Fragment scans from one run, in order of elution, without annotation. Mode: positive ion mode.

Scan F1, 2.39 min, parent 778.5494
  m/z (Th)     Height
  184.0725        100
  187.0771         12
  299.0809          5
  355.0681          9
  361.2635          6
  371.1088          3
  386.2711          6
  387.2833         10
  392.2857          4
  393.2979          4
  394.2942          7
  450.2962          3
  504.1016          3
  609.5273         12
  610.5334          7
  637.5007          6
  637.5495          3
  638.3962          5
  638.5469          4
  659.2864          7
  667.3873          3
  719.4589          7

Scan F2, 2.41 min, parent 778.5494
  m/z (Th)     Height
   57.0684          4
   87.0397          4
  184.0729        100
  282.0401         12
  283.0238          5
  307.2935         10
  309.3150         12
  341.0172          5
  359.2536         16
  371.0978         10
  387.2924          9
  388.2809          7
  390.2704          9
  391.2741          8
  392.2915          9
  418.1213          9
  420.3209          6
  595.4738          7
  637.4890          4
  637.5527         12
  720.5780          6
  778.5394         85

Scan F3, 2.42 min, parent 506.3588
  m/z (Th)     Height
   99.0799         11
  104.1061         26
  104.1448          1
  128.1053         26
  184.0737         15
  240.0962          4
  265.1102          9
  365.2804         15
  448.2751         10
  473.1573         11
  506.3628        100

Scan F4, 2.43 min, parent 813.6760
  m/z (Th)     Height
  184.0733        100
  185.0766          9
  813.6777         22

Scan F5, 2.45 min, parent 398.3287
  m/z (Th)     Height
   59.0617         34
   79.0531         19
   85.0284        100
  111.1178         30
  193.1941         17
  200.1836         23
  227.1246          9
  241.1394         17
  253.0826         10
  283.1951          8
  339.2472         14
  380.2105          4
  398.3281         72

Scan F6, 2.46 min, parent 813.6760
  m/z (Th)     Height
   86.0956          3
  184.0729        100
  185.0765         10
  813.6768         25

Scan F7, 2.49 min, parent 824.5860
  m/z (Th)     Height
   86.0958         10
  124.9975          8
  184.0735        100
  186.0771          3
  262.2504          4
  551.4904          5
  765.4777         18
  766.4730          3
  766.5712         12
  767.5458          7
  806.5706         42
  807.5695         17

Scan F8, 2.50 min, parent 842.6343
  m/z (Th)     Height
   86.0948          6
  184.0736         52
  259.7540          8
  783.5784          3
  784.5817        100
  784.7093          5
  785.5881         15

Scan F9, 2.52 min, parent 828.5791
  m/z (Th)     Height
  165.0910         12
  184.0732        100
  645.4872         10
  646.6024          3
  648.5837         21
  648.6329         12
  769.4713         14
  770.5692          8
  784.5915         16
  792.5284          7
  792.5678          9
  810.5247          6
  810.6004         39
  811.6182         12
  828.5775         67

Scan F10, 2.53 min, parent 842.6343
  m/z (Th)     Height
  184.0745         28
  185.0732          4
  322.8408          3
  784.5808        100
  785.5795         22
  808.5767          6

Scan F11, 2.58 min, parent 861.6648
  m/z (Th)     Height
  104.1068        100
  184.0710          5
  844.6190          5
  861.6691         93

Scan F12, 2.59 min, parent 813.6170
  m/z (Th)     Height
  184.0735        100
  185.0762          6
  813.6185         62

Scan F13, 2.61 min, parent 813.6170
  m/z (Th)     Height
  184.0733        100
  185.0753         11
  813.6158         64

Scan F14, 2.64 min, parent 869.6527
  m/z (Th)     Height
   60.0814         17
  104.1087         10
  184.0716         23
  184.0987          4
  502.3257          9
  518.7907         11
  703.8016          8
  756.5392         37
  759.5790          3
  809.4934          3
  810.6049          8
  811.5189          3
  811.6037        100
  811.6769         11
  811.9485          5
  812.6194         33
  812.7318          5
  813.0385          4
  852.6174          4
  869.6511         10

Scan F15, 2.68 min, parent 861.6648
  m/z (Th)     Height
   86.0950          4
  104.1067        100
  105.1129          9
  184.0714          9
  185.0721          4
  282.2773          3
  520.5034         10
  534.9231          3
  772.5747          4
  804.5488          6
  861.6644         57

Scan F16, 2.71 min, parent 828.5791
  m/z (Th)     Height
  184.0730        100
  185.0783         20
  554.4730          6
  645.4752         20
  648.6113          4
  769.4713         20
  770.4702         23
  784.5848         23
  784.7809          3
  785.5914          9
  800.2390          4
  810.5939         35
  810.6829         13
  811.5864          6
  811.6414          5

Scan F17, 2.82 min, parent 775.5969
  m/z (Th)     Height
   44.0490         10
   86.0945          3
  114.0630          8
  121.0993         14
  149.0442          4
  184.0728        100
  185.0774         32
  186.0759          7
  281.0518          5
  307.3047          4
  356.2853          7
  361.2648          4
  385.2760         18
  386.2823          6
  387.2833          7
  390.2751         11
  392.2889          6
  634.5273         10
  635.5353         22
  757.5569         24
  758.5565          9
  775.6020         87

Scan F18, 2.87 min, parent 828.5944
  m/z (Th)     Height
   85.1013         22
   86.0615         27
   86.0950         19
  184.0733        100
  185.0733         34
  317.1486          4
  601.5169          6
  628.5392          5
  630.6102         23
  631.6293          3
  645.4661          4
  648.6221         25
  649.6028          6
  666.6415         22
  768.5661          4
  769.4811          4
  770.5795         13
  783.5648          6
  810.5934         59
  811.5941         27
  811.6812          9

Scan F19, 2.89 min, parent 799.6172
  m/z (Th)     Height
  184.0730        100
  185.0756         13
  781.5592         17
  782.5680         17
  799.6052         40

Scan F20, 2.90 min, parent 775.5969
  m/z (Th)     Height
   79.0527          3
  133.0845          4
  135.1161          7
  137.0957          6
  184.0722         85
  185.0754         13
  186.0757          5
  281.0484          4
  371.0981          3
  385.2729          7
  387.2867          6
  390.2820          4
  392.2781          3
  492.4610          3
  634.5309          5
  757.5554         36
  758.5622         11
  775.6019        100

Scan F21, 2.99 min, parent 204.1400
  m/z (Th)     Height
   60.0813         18
   81.0673         16
   99.0608         13
  101.0406         21
  127.0570         10
  145.0648          7
  160.1164          2
  204.1370        100

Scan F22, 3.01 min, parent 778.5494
  m/z (Th)     Height
   86.0944          5
  146.9846         12
  184.0726         82
  308.3083          4
  359.2557          8
  372.0971         13
  387.2874         52
  392.2159          6
  392.2932         18
  420.3001         13
  431.0786          8
  446.1151          4
  453.3659          5
  510.3768          4
  637.4979          4
  637.5536         21
  638.5651         18
  719.4542         14
  720.5113         11
  720.5896          5
  746.0738          4
  778.5383        100

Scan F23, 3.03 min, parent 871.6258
  m/z (Th)     Height
  184.0740         35
  421.7665          3
  487.2446          3
  758.5699        100
  759.5694         20

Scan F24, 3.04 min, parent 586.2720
  m/z (Th)     Height
   59.0486         16
  227.1301         16
  286.1221         12
  288.1384          9
  299.1363         74
  300.1393        100
  300.2788          5
  368.7235          5
  485.2920         14
  569.2480         18
  569.3430          9
  586.2764         74

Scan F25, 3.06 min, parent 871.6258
  m/z (Th)     Height
   98.9857          4
  184.0742         13
  758.5693        100
  759.5766         10
  813.6174          5

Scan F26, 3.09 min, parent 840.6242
  m/z (Th)     Height
  124.9981          3
  184.0720         62
  185.0733          6
  228.0790          4
  599.5077          3
  714.4614          5
  781.5468          4
  782.2727          6
  782.3884          3
  782.5682        100
  783.5732         24
  822.5518          6
  822.6474          5

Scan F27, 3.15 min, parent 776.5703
  m/z (Th)     Height
   98.9843         12
  173.1288          6
  184.0740        100
  185.0746         30
  227.1784          6
  243.2055          6
  356.0714          5
  356.2877          5
  371.0980         16
  385.2721         67
  386.2677          5
  387.2615         14
  387.2929         27
  390.2773         18
  391.2738         10
  392.2923         26
  416.2879          6
  448.3213          9
  635.5255          6
  636.5457          6
  758.5629         14
  759.5617         13

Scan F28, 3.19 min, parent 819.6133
  m/z (Th)     Height
  184.0732        100
  185.0735          8
  260.2070          3
  760.5768          5
  761.5865         42
  762.5937          5
  819.6090         55

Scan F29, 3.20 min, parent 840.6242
  m/z (Th)     Height
   55.0557          4
   97.0634         11
  184.0733        100
  185.0731          5
  781.5040          5
  782.5685         86
  783.4654          3
  783.5741         16
  822.5447          5
  822.6586          8

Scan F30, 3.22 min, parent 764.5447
  m/z (Th)     Height
   93.0683          5
   97.0660          8
  184.0734        100
  185.0777         24
  186.0776         29
  215.1801          5
  240.0993          4
  269.2212          3
  282.2748          4
  283.2708          3
  437.2812          5
  623.5044         77
  624.5026         15
  706.5376          7
  729.6728          9

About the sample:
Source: Homo sapiens
Mass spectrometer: 6545 Q-TOF LC/MS
Study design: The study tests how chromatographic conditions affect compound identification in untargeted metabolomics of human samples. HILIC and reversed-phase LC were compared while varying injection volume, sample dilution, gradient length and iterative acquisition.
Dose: 10 uL injection
Dataset: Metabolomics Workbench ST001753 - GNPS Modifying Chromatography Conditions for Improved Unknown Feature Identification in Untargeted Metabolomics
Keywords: GNPS
